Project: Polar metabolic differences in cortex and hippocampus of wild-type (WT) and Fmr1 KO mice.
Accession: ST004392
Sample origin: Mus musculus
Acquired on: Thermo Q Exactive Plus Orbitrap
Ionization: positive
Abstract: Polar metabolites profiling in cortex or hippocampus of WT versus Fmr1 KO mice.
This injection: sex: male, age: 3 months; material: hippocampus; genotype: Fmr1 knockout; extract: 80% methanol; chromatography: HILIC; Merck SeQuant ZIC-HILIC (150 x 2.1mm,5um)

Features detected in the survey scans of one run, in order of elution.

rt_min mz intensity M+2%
7.95 895.356 3.2e5 -
7.98 746.383 4.9e5 -
7.98 746.466 4.8e5 -
7.98 262.102 3.5e5 -
8.00 258.088 3.2e5 -
8.03 261.117 4.4e5 -
8.22 480.142 5.6e5 -
8.22 72.056 5.5e5 -
8.22 136.048 4.7e5 -
8.24 87.079 5.6e5 -
8.26 249.155 4.4e5 -
8.26 90.059 2.3e5 -
8.33 135.084 5.4e5 -
8.43 147.064 4.0e5 -
8.43 82.014 3.1e5 -
8.45 147.057 4.4e5 -
8.45 746.383 4.4e5 -
8.45 130.035 4.3e5 -
8.45 225.131 2.1e5 -
8.45 86.049 1.9e5 -
8.47 189.123 3.5e5 -
8.47 130.002 2.7e5 -
8.47 147.090 2.6e5 -
8.47 367.149 2.0e5 -
8.50 126.017 5.5e5 -
8.50 112.040 4.0e5 -
8.50 272.091 3.0e5 -
8.52 127.019 3.5e5 -
8.52 85.042 3.1e5 -
8.52 110.007 1.7e5 -
8.55 173.092 5.2e5 -
8.55 110.027 4.2e5 -
8.55 172.060 2.8e5 -
8.55 278.125 2.6e5 -
8.57 626.080 4.3e5 -
8.57 147.059 3.6e5 -
8.57 152.038 3.3e5 -
8.57 167.048 2.5e5 -
8.59 683.133 3.5e5 -
8.62 148.004 4.7e5 -
8.62 98.097 1.5e5 -
8.62 126.031 1.2e5 -
8.64 162.022 3.6e5 -
8.64 87.041 3.1e5 -
8.64 523.104 2.8e5 -
8.64 479.114 1.6e5 -
8.66 142.032 1.4e5 -
8.66 237.163 1.3e5 -
8.69 92.037 4.5e5 -
8.69 425.044 1.9e5 -
8.69 200.201 1.7e5 -
8.71 104.060 4.6e5 -
8.71 308.109 3.8e5 -
8.71 384.114 3.4e5 -
8.71 210.087 3.1e5 -
8.71 104.078 3.0e5 -
8.71 130.086 2.0e5 -
8.71 84.081 1.3e5 -
8.73 87.047 5.2e5 -
8.73 86.063 4.3e5 -
8.73 77.022 1.3e5 -
8.76 139.123 3.7e5 -
8.76 87.057 1.9e5 -
8.76 290.080 1.8e5 -
8.76 107.049 1.7e5 -
8.76 87.053 1.4e5 -
8.76 171.100 1.1e5 -
8.78 184.061 5.6e5 -
8.78 70.037 2.2e5 -
8.78 181.108 1.3e5 -
8.78 112.076 1.3e5 -
8.80 79.042 5.3e5 -
8.80 102.092 3.4e5 -
8.80 184.058 3.3e5 -
8.80 76.022 3.2e5 -
8.80 298.096 3.2e5 -
8.80 814.234 2.8e5 -
8.80 104.037 2.1e5 -
8.80 291.064 2.0e5 -
8.80 245.059 1.7e5 -
8.80 82.066 1.4e5 -
8.83 346.047 2.8e5 -
8.83 688.815 2.3e5 -
8.83 200.184 2.1e5 -
8.83 264.047 1.6e5 -
8.83 388.342 1.4e5 -
8.83 86.064 1.3e5 -
8.83 271.103 9.6e4 -
8.85 689.123 4.3e5 -
8.85 166.063 3.7e5 -
8.85 128.071 2.9e5 -
8.85 746.550 2.6e5 -
8.85 427.105 2.4e5 -
8.85 238.045 2.2e5 -
8.85 615.173 1.6e5 -
8.85 97.076 1.2e5 -
8.85 132.057 1.0e5 -
8.85 81.045 9.3e4 -
8.87 184.049 4.2e5 -
8.87 491.157 3.3e5 -
8.87 184.102 2.8e5 -
8.87 89.049 2.6e5 -
8.87 150.067 1.6e5 -
8.87 91.029 1.5e5 -
8.90 689.047 3.8e5 -
8.90 688.969 1.7e5 -
8.90 222.029 1.4e5 -
8.92 399.129 1.8e5 -
8.92 168.044 1.4e5 -
8.95 131.034 5.1e5 -
8.95 84.042 2.9e5 -
8.95 148.041 1.8e5 -
8.95 395.160 1.8e5 -
8.95 345.077 1.5e5 -
8.97 84.047 2.3e5 -
8.97 611.102 2.1e5 -
8.97 76.040 2.0e5 -
8.97 228.232 1.6e5 -
8.99 149.057 5.7e5 -
8.99 184.060 4.7e5 -
8.99 814.145 3.7e5 -
8.99 84.047 2.2e5 -
8.99 424.195 1.7e5 -
8.99 85.042 1.5e5 -
9.02 70.029 3.9e5 -
9.02 706.082 3.5e5 -
9.02 184.092 3.2e5 -
9.02 98.024 3.1e5 -
9.02 340.028 2.0e5 -
9.02 129.055 1.6e5 -
9.02 101.060 1.4e5 -
9.02 187.081 1.4e5 -
9.02 172.116 8.9e4 -
9.04 249.054 3.8e5 -
9.04 336.140 2.2e5 -
9.04 259.190 1.9e5 -
9.06 113.071 3.1e5 -
9.06 450.018 2.8e5 -
9.06 582.060 2.1e5 -
9.06 156.070 1.9e5 -
9.06 202.180 1.9e5 -
9.06 759.280 1.9e5 -
9.06 156.083 1.4e5 -
9.06 98.060 1.1e5 -
9.09 746.299 2.2e5 -
9.09 242.126 1.8e5 -
9.09 284.053 1.6e5 -
9.11 224.103 5.3e5 -
9.11 218.113 2.6e5 -
9.11 799.188 2.4e5 -
9.11 271.104 2.0e5 -
9.11 722.982 1.6e5 -
9.11 116.107 1.6e5 -
9.13 144.066 4.4e5 -
9.13 173.021 3.1e5 -
9.13 705.938 2.4e5 -
9.13 617.697 2.4e5 -
9.13 70.066 2.0e5 -
9.13 115.087 1.7e5 -
9.13 422.105 1.6e5 -
9.13 168.066 1.2e5 -
9.16 93.045 3.5e5 -
9.16 95.061 2.9e5 -
9.16 746.384 2.8e5 -
9.16 688.970 1.9e5 -
9.16 225.131 1.8e5 -
9.16 759.230 1.7e5 -
9.16 450.005 1.1e5 -
9.16 114.055 1.0e5 -
9.16 323.002 8.9e4 -
9.18 115.123 3.9e5 -
9.18 799.084 2.8e5 -
9.18 430.041 2.0e5 -
9.18 188.055 1.5e5 -
9.18 141.139 1.1e5 -
9.21 112.051 5.7e5 -
9.21 215.154 3.9e5 -
9.21 185.111 3.7e5 -
9.21 759.081 2.8e5 -
9.21 310.113 2.1e5 -
9.21 746.220 2.0e5 -
9.21 378.071 2.0e5 -
9.21 706.368 2.0e5 -
9.21 706.226 2.0e5 -
9.21 245.061 1.8e5 -
9.21 292.102 1.5e5 -
9.21 197.041 1.2e5 -
9.21 264.039 1.1e5 -
9.23 249.063 2.9e5 -
9.23 245.113 2.8e5 -
9.23 746.636 2.2e5 -
9.23 408.090 2.0e5 -
9.23 458.080 1.6e5 -
9.23 511.096 1.4e5 -
9.23 405.009 1.4e5 -
9.23 96.045 1.3e5 -
9.23 630.071 1.1e5 -
9.23 97.992 8.1e4 -
9.25 843.530 3.2e5 -
9.25 618.324 2.8e5 -
9.25 113.000 2.6e5 -
9.25 723.220 2.1e5 -
9.25 270.100 1.5e5 -
9.25 639.902 1.4e5 -
9.25 347.025 1.3e5 -
9.25 287.123 9.7e4 -
9.28 138.055 4.8e5 -
9.28 274.092 1.6e5 -
9.28 259.092 1.3e5 -
9.28 269.211 1.1e5 -
9.28 198.076 1.0e5 -
9.30 215.103 3.4e5 -
9.30 205.082 2.9e5 -
9.30 618.449 1.5e5 -
9.30 282.118 1.3e5 -
9.30 214.099 1.2e5 -
9.30 808.372 1.1e5 -
9.30 212.085 8.7e4 -
9.32 192.032 5.3e5 -
9.32 146.027 3.0e5 -
9.32 297.034 2.0e5 -
9.32 114.111 1.6e5 -
9.32 615.154 1.5e5 -
9.32 808.413 1.5e5 -
9.32 120.066 1.2e5 -
9.32 320.110 1.2e5 -
9.35 618.073 5.3e5 -
9.35 97.029 3.3e5 -
9.35 843.592 1.4e5 -
9.35 192.987 1.4e5 -
9.35 690.074 1.1e5 -
9.37 617.948 3.4e5 -
9.37 234.077 1.3e5 -
9.37 371.036 1.2e5 -
9.37 799.243 1.2e5 -
9.37 129.139 8.7e4 -
9.37 466.062 8.1e4 -
9.40 617.823 3.7e5 -
9.40 190.107 1.3e5 -
9.42 194.085 1.9e5 -
9.42 97.076 1.7e5 -
9.42 191.066 1.7e5 -
9.42 723.077 1.5e5 -
9.42 279.093 8.1e4 -
9.42 759.481 7.7e4 -
9.45 277.139 5.6e5 -
9.45 262.103 4.0e5 -
9.45 759.282 2.2e5 -
9.45 758.980 1.8e5 -
9.45 843.476 1.7e5 -
9.45 171.005 1.6e5 -
9.45 759.432 1.2e5 -
9.45 343.012 1.1e5 -
9.45 689.355 9.2e4 -
9.47 231.097 4.9e5 -
9.47 618.198 2.9e5 -
9.47 220.004 2.1e5 -
9.47 843.699 1.4e5 -
9.47 148.071 1.3e5 -
9.47 171.100 8.9e4 -
9.47 147.065 7.3e4 -
9.49 759.181 2.1e5 -
9.49 799.032 2.0e5 -
9.49 723.172 1.6e5 -
9.49 205.022 1.1e5 -
9.49 799.296 9.1e4 -
9.49 178.035 6.1e4 -
9.52 164.008 4.8e5 -
9.52 490.073 3.9e5 -
9.52 305.027 2.2e5 -
9.52 843.309 2.2e5 -
9.52 722.982 1.4e5 -
9.52 746.302 1.2e5 -
9.52 373.322 6.4e4 -
9.52 213.160 5.5e4 -
9.54 772.841 1.6e5 -
9.54 843.644 1.4e5 -
9.54 424.064 1.2e5 -
9.54 759.130 1.2e5 -
9.54 422.978 1.1e5 -
9.54 772.487 1.0e5 -
9.54 175.083 9.8e4 -
9.54 144.138 6.9e4 -
9.57 799.085 2.5e5 -
9.57 235.092 2.3e5 -
9.57 759.231 2.3e5 -
9.57 330.129 2.2e5 -
9.57 843.256 1.4e5 -
9.57 799.189 1.3e5 -
9.57 193.134 5.7e4 -
9.59 384.115 1.3e5 -
9.59 120.966 1.3e5 -
9.59 688.137 7.6e4 -
9.61 813.305 2.1e5 -
9.61 892.918 1.8e5 -
9.61 690.256 1.4e5 -
9.61 299.970 1.4e5 -
9.61 828.756 1.3e5 -
9.61 545.987 1.1e5 -
9.64 338.076 2.8e5 -
9.64 384.150 2.3e5 -
9.64 672.211 1.4e5 -
9.64 379.936 1.2e5 -
9.66 215.154 3.2e5 -
9.66 723.031 1.5e5 -
9.66 279.093 1.3e5 -
9.66 293.098 9.6e4 -
9.66 84.081 9.1e4 -
9.69 502.945 2.0e5 -
9.69 247.129 1.7e5 -
9.69 276.084 1.6e5 -
9.69 689.279 1.3e5 -
9.69 221.077 1.2e5 -
9.69 341.074 9.4e4 -
9.69 241.049 8.7e4 -
9.69 147.065 5.9e4 -
9.71 176.961 5.6e5 -
9.71 735.896 2.1e5 -
9.71 736.277 1.2e5 -
9.71 158.951 1.2e5 -
9.71 481.884 9.5e4 -
9.71 219.134 7.6e4 -
9.71 178.035 5.9e4 -
9.74 459.902 3.1e5 -
9.74 144.102 3.0e5 -
9.74 256.928 2.8e5 -
9.74 672.037 1.8e5 -
9.74 773.042 1.3e5 -
9.74 813.516 1.1e5 -
9.74 217.082 9.2e4 -
9.74 259.957 7.8e4 -
9.74 117.102 7.3e4 -
9.74 172.169 6.4e4 -
9.76 772.792 2.1e5 -
9.76 268.103 1.7e5 -
9.76 105.954 1.2e5 -
9.76 161.980 9.7e4 -
9.76 843.532 8.8e4 -
9.76 288.084 7.5e4 -
9.76 125.071 5.8e4 -
9.78 416.860 5.4e5 -
9.78 146.980 5.3e5 -
9.78 806.722 1.5e5 -
9.78 702.402 1.3e5 -
9.78 799.242 1.1e5 -
9.78 177.958 8.0e4 -
9.81 336.894 3.0e5 -
9.81 736.040 2.9e5 -
9.81 203.007 2.0e5 -
9.81 243.026 1.9e5 -
9.81 672.124 1.9e5 -
9.81 813.254 1.5e5 -
9.81 248.088 9.7e4 -
9.83 335.073 2.5e5 -
9.83 285.121 2.4e5 -
9.83 772.642 2.2e5 -
9.83 306.095 1.7e5 -
9.83 438.842 1.6e5 -
9.83 109.029 1.6e5 -
9.83 216.087 1.5e5 -
9.83 284.961 8.0e4 -
9.86 772.590 1.5e5 -
9.86 702.676 1.4e5 -
9.86 414.884 1.1e5 -
9.86 988.526 6.4e4 -
9.88 672.167 2.5e5 -
9.88 772.692 1.9e5 -
9.88 732.562 1.0e5 -
9.88 134.027 8.9e4 -
9.88 858.377 8.9e4 -
9.90 736.135 2.8e5 -
9.90 813.358 1.6e5 -
9.90 234.116 9.4e4 -
9.90 988.760 8.3e4 -
9.93 437.133 2.9e5 -
9.93 772.740 1.8e5 -
9.93 171.005 1.4e5 -
9.93 627.949 9.9e4 -
9.93 325.062 9.7e4 -
9.95 219.005 2.1e5 -
9.95 273.037 1.2e5 -
9.95 346.041 9.2e4 -
9.95 237.016 8.6e4 -
9.95 130.086 7.1e4 -
9.98 806.512 1.7e5 -
9.98 858.544 1.1e5 -
9.98 144.138 8.4e4 -
9.98 166.086 7.5e4 -
10.00 621.068 4.3e5 -
10.00 529.971 3.2e5 -
10.00 772.791 2.5e5 -
10.00 736.183 2.0e5 -
10.00 671.992 1.5e5 -
10.00 702.401 1.2e5 -
10.00 212.087 9.5e4 -
10.02 735.992 2.8e5 -
10.02 702.629 2.4e5 -
10.02 316.079 1.7e5 -
10.02 152.071 1.4e5 -
10.02 813.201 1.4e5 -
